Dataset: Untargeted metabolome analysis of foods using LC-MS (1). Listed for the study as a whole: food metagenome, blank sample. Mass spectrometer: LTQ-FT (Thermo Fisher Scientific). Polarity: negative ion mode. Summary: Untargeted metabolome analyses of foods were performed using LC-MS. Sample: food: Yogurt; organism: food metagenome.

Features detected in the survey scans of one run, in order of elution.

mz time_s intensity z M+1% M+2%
384.851 671 3.6e4 - - -
500.802 671 3.6e4 - - -
742.677 671 3.5e4 - - -
536.800 671 3.4e4 - - -
810.666 671 3.4e4 - - -
846.078 671 3.3e4 - - -
416.841 671 3.1e4 - - -
920.690 671 2.9e4 - - -
574.755 671 2.8e4 - - -
730.181 671 2.7e4 - - -
894.627 671 2.7e4 - - -
481.781 671 2.6e4 - - -
774.669 671 2.6e4 - - -
450.507 671 2.5e4 - - -
604.788 671 2.4e4 - - -
658.716 671 2.4e4 - - -
517.472 671 2.2e4 - - -
1129.419 671 2.1e4 - - -
1118.884 671 2.0e4 - - -
400.867 671 1.8e4 - - -
490.795 671 1.8e4 - - -
611.956 671 1.8e4 - - -
286.874 671 1.6e4 - - -
454.797 671 1.6e4 - - -
438.823 671 1.5e4 - - -
521.094 671 1.4e4 - - -
613.758 671 1.2e4 - - -
845.780 671 1.1e4 - - -
424.946 673 4.0e4 - - -
552.774 673 4.0e4 - - -
756.694 673 3.7e4 - - -
483.074 673 3.5e4 - - -
826.641 673 3.2e4 - - -
400.825 673 3.2e4 - - -
332.880 673 3.1e4 - - -
671.969 673 3.1e4 - - -
758.652 673 3.1e4 - - -
966.130 673 3.0e4 - - -
520.466 673 3.0e4 2 60 -
348.854 673 2.9e4 - - -
